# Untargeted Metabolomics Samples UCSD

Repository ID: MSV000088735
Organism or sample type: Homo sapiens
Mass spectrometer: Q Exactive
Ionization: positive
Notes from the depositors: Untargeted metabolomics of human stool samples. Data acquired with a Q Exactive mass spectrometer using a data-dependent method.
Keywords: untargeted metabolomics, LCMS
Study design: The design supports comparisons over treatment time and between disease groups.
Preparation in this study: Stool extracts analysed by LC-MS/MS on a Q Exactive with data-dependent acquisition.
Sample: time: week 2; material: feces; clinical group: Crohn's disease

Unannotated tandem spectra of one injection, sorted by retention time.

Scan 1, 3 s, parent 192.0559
MZ <- c(151.0292, 169.0397, 153.0273, 149.0135, 167.0240, 171.0379, 179.0353, 107.9599, 87.0917, 152.0323, 192.0559, 123.9644, 87.0441, 151.9497, 105.9630, 128.0193, 170.0431, 177.0196)
intensity <- c(100, 57, 15, 13, 10, 9, 9, 8, 5, 4, 3, 3, 3, 2, 2, 2, 2, 2)

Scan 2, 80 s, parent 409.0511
MZ <- c(233.0191, 213.0128, 234.0222, 409.0506, 235.0145, 235.1073, 266.3162, 94.8927, 71.0755, 51.0517)
intensity <- c(100, 17, 14, 5, 4, 3, 3, 3, 2, 2)

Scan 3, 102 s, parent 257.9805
MZ <- c(194.0191, 62.9821, 257.9803, 125.9359, 216.9501, 166.0240, 195.0228, 84.9598, 155.0345, 68.0916, 234.9612, 179.8804, 94.9103, 102.8688, 55.9916, 50.9792)
intensity <- c(100, 82, 43, 37, 26, 19, 13, 10, 8, 6, 6, 6, 5, 5, 4, 4)

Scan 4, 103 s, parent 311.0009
MZ <- c(287.9848, 224.0228, 206.0126, 132.0447, 180.0335, 247.0862, 178.0177, 265.0977, 305.9955, 198.0438, 196.0285, 269.9744, 242.0336, 188.0022, 193.9908, 56.9652, 160.0071, 266.0997, 288.9875, 134.0603, 248.9009, 99.0441, 162.0226, 91.8919, 179.0209, 279.3318, 207.0160, 189.9908)
intensity <- c(100, 81, 58, 36, 28, 26, 18, 16, 15, 14, 13, 12, 11, 11, 10, 10, 10, 8, 8, 8, 7, 6, 6, 6, 6, 6, 6, 6)

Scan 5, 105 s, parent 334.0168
MZ <- c(287.9846, 224.0230, 206.0127, 180.0334, 178.0176, 288.9886, 269.9738, 231.0613, 305.9944, 91.8915, 295.0228, 56.9652, 229.9929, 198.0437, 311.0008, 232.0091, 225.0266, 86.0962, 75.8941, 249.0188, 221.8760, 70.9162, 59.9149)
intensity <- c(100, 52, 50, 20, 16, 14, 13, 12, 11, 6, 6, 6, 6, 6, 5, 5, 5, 5, 5, 5, 4, 4, 4)

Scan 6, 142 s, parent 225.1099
MZ <- c(225.1097, 90.9766, 162.0073, 84.9597, 161.9693, 184.9695, 143.9971, 207.1490, 158.9642, 113.9639, 163.0025, 107.0856, 115.9641, 117.9795, 184.9612, 103.9005, 157.0126, 143.0877, 193.8798, 186.8148, 77.9964, 56.0320)
intensity <- c(100, 51, 8, 7, 6, 5, 5, 5, 4, 4, 3, 3, 3, 3, 3, 3, 3, 3, 3, 2, 2, 2)

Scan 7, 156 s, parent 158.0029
MZ <- c(106.9920, 125.0027, 128.9509, 113.9638, 97.0076, 55.9348, 135.9456, 78.9972, 146.9614, 131.9744, 72.9373, 90.9476, 90.9766, 107.9504, 86.0965, 88.9685, 153.9558, 111.9683, 141.9587, 70.9581, 135.9820, 89.9398, 56.9427, 125.9611, 112.0758, 69.0701, 130.0080, 73.9452)
intensity <- c(100, 97, 58, 49, 35, 33, 26, 23, 14, 14, 14, 13, 12, 12, 10, 9, 8, 7, 6, 4, 4, 4, 4, 4, 3, 3, 3, 3)

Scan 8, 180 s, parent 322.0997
MZ <- c(322.0995, 290.0731, 91.8911, 307.0746, 306.0682, 185.0520, 302.0746, 99.0441, 311.8864, 306.1730, 97.0648, 83.8996, 62.0714)
intensity <- c(100, 21, 19, 16, 14, 13, 9, 9, 9, 8, 7, 6, 6)

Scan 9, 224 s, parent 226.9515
MZ <- c(90.9766, 210.2217, 158.9642, 84.9598, 162.0072, 123.0806, 209.1538, 143.9969, 69.0701, 149.0962, 163.9403, 109.1013, 81.0701, 169.0861)
intensity <- c(100, 12, 8, 7, 7, 5, 5, 4, 3, 3, 3, 2, 2, 2)

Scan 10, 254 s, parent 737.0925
MZ <- c(170.0271, 91.8917, 352.0551, 139.0631, 171.0306, 306.0680, 290.0726, 594.3448, 473.0474, 568.7139, 663.2157, 206.8818, 129.0279, 76.0231, 201.2027, 123.1384, 142.9415, 123.8583, 201.9647, 187.8810, 112.8523, 50.0411)
intensity <- c(100, 18, 12, 10, 9, 8, 8, 7, 7, 7, 6, 6, 5, 5, 5, 5, 5, 5, 5, 5, 4, 4)

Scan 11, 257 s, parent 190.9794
MZ <- c(105.9631, 128.0195, 149.9529, 110.0088, 107.9600, 167.9635, 59.0496, 151.9497, 146.0301, 100.0244, 82.0139, 123.9645, 151.0352, 121.9663, 169.9604, 133.0648, 86.9928, 151.0293, 166.9814, 119.0492)
intensity <- c(100, 82, 38, 32, 22, 14, 13, 9, 8, 7, 4, 4, 4, 4, 4, 3, 3, 3, 3, 3)

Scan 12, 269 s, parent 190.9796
MZ <- c(105.9630, 128.0194, 149.9529, 107.9599, 110.0088, 59.0495, 100.0243, 167.9635, 151.9494, 146.0301, 151.0353, 82.0140, 151.0291, 133.0649, 57.0703, 106.9662, 123.9646, 86.9926)
intensity <- c(100, 86, 27, 21, 19, 11, 11, 10, 6, 5, 5, 5, 4, 2, 2, 2, 2, 2)

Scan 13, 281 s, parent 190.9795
MZ <- c(105.9631, 128.0195, 149.9530, 110.0089, 107.9599, 167.9635, 59.0496, 100.0244, 151.9498, 146.0301, 151.0291, 82.0139, 151.0354, 166.9818, 123.9647, 121.9662, 57.0703, 68.9824, 129.0201, 133.0649, 119.0494, 169.9604)
intensity <- c(100, 92, 34, 25, 21, 11, 9, 8, 7, 6, 6, 6, 5, 4, 4, 3, 3, 3, 3, 3, 2, 2)

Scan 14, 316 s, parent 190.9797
MZ <- c(128.0195, 105.9631, 149.9530, 110.0088, 107.9598, 167.9633, 59.0496, 100.0244, 151.9501, 151.0293, 146.0300, 82.0139, 166.9815, 133.0650, 57.0704, 169.9602, 151.0353, 119.0493, 123.9645, 106.9664, 86.9928, 105.0699, 169.0396)
intensity <- c(100, 89, 40, 31, 16, 13, 11, 9, 9, 8, 7, 6, 5, 4, 4, 4, 4, 4, 3, 3, 2, 2, 2)

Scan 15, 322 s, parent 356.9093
MZ <- c(90.9767, 220.9346, 116.0531, 288.9221, 88.0216, 91.8908, 229.9731, 289.9247, 332.8205, 80.9482, 309.7193, 85.9131, 78.0009, 141.8361, 67.0242, 65.0067, 60.9292, 52.9684)
intensity <- c(100, 55, 52, 32, 16, 8, 5, 4, 4, 4, 3, 3, 3, 3, 3, 2, 2, 2)

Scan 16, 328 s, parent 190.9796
MZ <- c(128.0195, 105.9631, 149.9529, 110.0088, 107.9600, 167.9635, 100.0244, 59.0496, 151.9498, 151.0292, 146.0300, 151.0355, 169.0397, 82.0139, 166.9812, 86.9927, 121.9665, 133.0653, 119.0495, 169.9604, 149.9311)
intensity <- c(100, 98, 38, 28, 17, 12, 10, 9, 7, 7, 7, 6, 6, 5, 3, 3, 3, 3, 3, 3, 2)

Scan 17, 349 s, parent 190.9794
MZ <- c(128.0194, 105.9630, 149.9529, 110.0088, 107.9599, 167.9634, 59.0496, 146.0301, 100.0244, 151.0291, 149.0235, 151.9498, 133.0650, 119.0492, 151.0354, 82.0139, 169.0397, 166.9814, 106.9663, 57.0703, 108.9043, 120.9488)
intensity <- c(100, 86, 34, 30, 16, 11, 11, 9, 9, 8, 7, 6, 6, 5, 5, 4, 3, 3, 3, 3, 3, 2)

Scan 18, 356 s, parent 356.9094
MZ <- c(90.9766, 220.9345, 288.9222, 116.0528, 345.8631, 81.0699, 254.8302, 319.7597, 237.7379, 89.0597, 152.1623, 54.8940)
intensity <- c(100, 57, 24, 7, 4, 4, 4, 4, 4, 4, 3, 3)

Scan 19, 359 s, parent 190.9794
MZ <- c(128.0194, 105.9630, 149.9530, 110.0088, 107.9599, 59.0496, 133.0651, 100.0243, 151.9499, 151.0293, 151.0354, 149.0234, 167.9635, 82.0139, 146.0301, 91.8918, 119.0492, 68.9825, 123.9648, 105.0035, 79.9561, 58.0656)
intensity <- c(100, 77, 32, 28, 12, 12, 10, 7, 7, 7, 7, 6, 6, 5, 5, 5, 4, 3, 3, 3, 3, 2)

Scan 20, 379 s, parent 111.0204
MZ <- c(88.0043, 87.0041, 89.0020, 97.0096, 77.9990, 98.0073, 96.0093, 78.9991, 72.9373, 58.0656, 98.9614, 90.9476, 70.0654)
intensity <- c(100, 100, 39, 34, 28, 13, 9, 6, 5, 4, 3, 3, 2)

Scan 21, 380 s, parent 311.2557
MZ <- c(311.2555, 90.9766, 184.8893, 107.9669, 158.9641, 91.8911, 96.9218, 106.9505, 174.9384, 193.8182, 161.9460)
intensity <- c(100, 11, 4, 3, 2, 2, 2, 2, 1, 1, 1)

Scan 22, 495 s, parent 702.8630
MZ <- c(226.9514, 158.9641, 90.9766, 362.9263, 227.9546, 294.9387, 159.9673)
intensity <- c(100, 60, 57, 12, 3, 2, 2)

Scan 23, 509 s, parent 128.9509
MZ <- c(87.0041, 113.9638, 77.9989, 86.0064, 96.0093, 111.9684, 112.9668, 88.9526, 77.0013)
intensity <- c(100, 60, 31, 7, 5, 4, 3, 3, 2)

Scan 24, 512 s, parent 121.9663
MZ <- c(79.0180, 70.0129, 56.9652, 88.0232, 121.9663, 62.9294, 61.0077, 100.0244, 103.9557)
intensity <- c(100, 51, 24, 24, 8, 5, 5, 2, 2)
